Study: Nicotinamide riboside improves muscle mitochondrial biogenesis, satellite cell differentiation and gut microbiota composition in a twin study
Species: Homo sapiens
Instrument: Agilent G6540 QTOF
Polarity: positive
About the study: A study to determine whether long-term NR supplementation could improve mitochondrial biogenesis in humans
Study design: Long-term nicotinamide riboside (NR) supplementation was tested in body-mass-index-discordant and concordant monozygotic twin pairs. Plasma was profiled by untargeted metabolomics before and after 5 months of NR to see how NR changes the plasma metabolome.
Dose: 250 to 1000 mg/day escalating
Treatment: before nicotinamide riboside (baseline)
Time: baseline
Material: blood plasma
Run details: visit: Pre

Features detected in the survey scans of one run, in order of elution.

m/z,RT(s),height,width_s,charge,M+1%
384.347,301,3.8e2,2,-,-
382.379,302,9.6e2,13,1,40
370.956,302,7.9e2,4,-,-
227.155,302,7.2e2,4,-,-
450.319,302,4.6e2,20,-,-
265.114,302,4.2e2,6,-,-
708.497,302,3.8e2,5,-,-
270.959,302,1.3e3,3,-,-
348.975,302,1.2e3,4,-,-
234.982,302,1.1e3,4,-,-
336.312,302,6.7e2,23,-,-
251.182,302,4.8e2,15,-,-
203.057,302,4.8e2,4,-,-
243.286,302,4.2e2,9,-,-
193.142,302,4.1e2,18,-,-
280.988,303,1.9e3,4,-,-
593.021,303,1.9e3,2,-,-
259.005,303,1.3e3,4,-,-
469.394,303,5.8e2,14,-,-
199.131,303,4.9e2,17,-,-
560.965,303,4.1e2,4,-,-
171.150,303,3.7e2,9,-,-
394.353,304,2.3e3,78,-,-
439.381,304,1.0e3,17,-,-
460.965,304,6.8e2,4,-,-
127.087,304,3.8e2,14,-,-
452.395,304,1.4e3,84,1,42
326.991,304,5.4e2,4,-,-
435.321,305,5.2e2,15,-,-
628.502,305,5.0e2,14,-,-
223.155,305,4.9e2,10,-,-
644.489,305,4.5e2,7,-,-
241.155,305,1.6e3,23,-,-
284.294,305,1.1e3,10,-,-
308.292,305,6.1e2,5,-,-
158.067,305,5.5e2,6,-,-
391.344,305,5.2e2,9,-,-
180.050,306,1.3e3,6,-,-
391.340,306,4.3e2,6,-,-
584.473,307,7.0e2,65,-,-
215.138,307,6.9e2,6,-,-
114.055,307,6.4e2,4,-,-
242.155,307,4.8e2,9,-,-
128.081,307,4.5e2,12,-,-
351.330,307,4.5e2,5,-,-
223.217,307,3.8e2,7,-,-
298.025,307,7.8e2,2,-,-
55.054,307,6.6e2,2,-,-
156.111,307,4.0e2,9,-,-
430.161,308,1.8e3,5,-,-
359.125,308,1.4e3,6,-,-
196.022,308,6.3e2,4,-,-
195.185,308,5.3e2,16,-,-
111.091,308,4.4e2,7,-,-
323.216,309,1.7e3,2,-,-
140.069,309,1.6e3,4,-,-
80.947,309,1.5e3,6,-,-
294.937,309,1.5e3,7,-,-
228.021,309,1.4e3,3,-,-
433.053,309,1.2e3,2,-,-
165.118,309,9.7e2,6,-,-
60.080,309,9.0e2,4,-,-
200.069,309,6.6e2,4,-,-
334.137,309,5.2e2,4,-,-
154.026,309,2.1e3,2,-,-
217.992,309,1.1e3,2,-,-
380.337,309,1.1e3,20,1,38
176.128,309,8.5e2,3,-,-
386.125,309,6.3e2,4,-,-
103.038,309,5.2e2,2,-,-
330.098,310,4.9e2,4,-,-
416.150,310,4.8e2,4,-,-
237.232,310,4.5e2,4,-,-
160.108,310,1.2e3,3,-,-
158.093,310,5.8e2,6,-,-
210.158,310,4.6e2,8,-,-
208.133,311,7.2e2,18,-,-
136.044,311,6.3e2,3,-,-
157.133,311,4.2e2,16,-,-
311.313,311,4.1e2,25,-,-
212.174,311,4.0e2,11,-,-
244.192,311,3.9e2,9,-,-
658.511,312,6.5e2,32,-,-
707.494,312,5.8e2,4,-,-
174.124,312,5.7e2,12,-,-
383.392,312,5.2e2,2,-,-
196.126,312,4.3e2,18,-,-
119.016,312,1.2e3,2,-,-
439.381,312,8.1e2,21,-,-
708.494,312,4.7e2,6,-,-
284.909,313,8.2e2,12,-,-
339.345,313,6.5e2,16,-,-
702.535,313,3.8e2,30,-,-
130.086,313,2.2e3,3,-,-
122.055,313,6.7e2,7,-,-
312.327,313,5.1e2,8,-,-
199.127,313,4.6e2,8,-,-
209.136,313,4.6e2,14,-,-
496.420,314,1.3e3,49,-,-
395.355,314,6.5e2,22,-,-
363.308,314,5.1e2,5,-,-
428.336,314,4.3e2,12,-,-
376.317,314,4.2e2,7,-,-
409.373,314,4.1e2,7,-,-
337.143,314,3.9e2,11,-,-
222.111,315,9.6e2,3,-,-
205.068,315,1.3e3,2,-,-
285.300,315,3.9e2,8,-,-
391.343,316,7.4e2,4,-,-
227.173,316,7.0e2,6,-,-
251.184,316,4.8e2,11,-,-
289.293,316,3.8e2,20,-,-
220.031,316,5.3e2,3,-,-
435.323,316,5.3e2,10,-,-
111.055,316,5.0e2,16,-,-
141.069,316,4.8e2,7,-,-
221.027,317,6.3e2,5,-,-
414.271,317,6.1e2,2,-,-
559.517,317,5.0e2,20,-,-
384.349,317,4.4e2,10,-,-
196.144,317,4.4e2,12,-,-
193.143,318,7.5e2,15,-,-
453.397,318,4.3e2,11,-,-
215.139,318,4.2e2,6,-,-
212.146,318,9.0e2,34,-,-
145.097,318,6.9e2,6,-,-
686.442,318,6.3e2,3,-,-
139.050,318,5.2e2,11,-,-
497.424,318,4.8e2,6,-,-
265.116,318,4.0e2,16,-,-
359.125,320,1.7e3,21,-,-
416.146,320,1.0e3,15,1,39
222.112,320,9.9e2,17,-,-
266.172,320,8.5e2,11,-,-
237.232,320,6.9e2,16,-,-
446.136,320,4.1e2,15,-,-
123.044,320,1.7e3,4,-,-
119.049,320,1.1e3,3,-,-
386.124,320,9.7e2,7,-,-
150.113,320,8.6e2,3,-,-
599.235,320,8.1e2,6,1,44
432.121,320,7.4e2,6,-,-
472.171,320,6.8e2,4,-,-
223.153,320,5.0e2,8,-,-
122.053,320,5.0e2,7,-,-
155.118,320,4.7e2,12,-,-
224.097,320,4.4e2,7,-,-
528.198,320,4.3e2,8,-,-
501.198,321,1.8e3,4,-,-
147.044,321,6.0e2,2,-,-
865.500,321,4.0e2,15,-,-
194.081,321,3.9e2,4,-,-
361.327,321,2.1e3,16,-,-
155.082,321,5.9e2,4,-,-
250.178,322,9.9e2,17,-,-
142.097,322,5.2e2,14,-,-
275.009,322,4.0e2,9,-,-
685.436,323,1.1e3,16,-,-
386.126,323,9.3e2,8,-,-
138.057,323,8.0e2,28,-,-
226.950,323,5.9e2,4,-,-
243.287,323,5.0e2,27,-,-
226.157,323,3.8e2,4,-,-
276.144,323,1.4e3,4,-,-
527.434,323,7.3e2,22,-,-
212.173,323,6.0e2,4,-,-
142.099,323,5.9e2,4,-,-
569.378,323,5.4e2,10,-,-
59.060,323,4.0e2,10,-,-
330.098,324,7.0e2,13,-,-
288.290,324,1.7e3,18,-,-
143.118,324,6.2e2,22,-,-
450.318,324,4.8e2,10,-,-
425.368,324,4.2e2,8,-,-
134.967,324,4.1e2,7,-,-
413.266,325,1.8e3,21,-,-
376.300,325,8.9e2,15,-,-
367.142,325,7.9e2,7,-,-
128.082,325,4.8e2,11,-,-
644.493,325,4.7e2,22,-,-
158.093,325,4.2e2,13,-,-
171.187,325,3.9e2,4,-,-
406.329,326,9.0e2,24,-,-
114.055,326,6.2e2,15,-,-
360.126,326,5.7e2,16,-,-
388.355,326,5.1e2,14,-,-
686.438,327,5.9e2,16,-,-
333.300,327,5.6e2,18,-,-
362.330,327,4.4e2,13,-,-
386.124,327,1.0e3,7,-,-
358.308,327,5.6e2,6,-,-
378.324,327,4.1e2,22,-,-
289.072,328,6.2e2,4,-,-
105.074,328,5.8e2,15,-,-
309.226,328,5.8e2,18,-,-
167.014,328,5.7e2,3,-,-
145.985,328,5.4e2,22,-,-
152.071,329,1.4e3,3,-,-
220.030,329,1.4e3,12,-,-
225.131,329,8.0e2,28,-,-
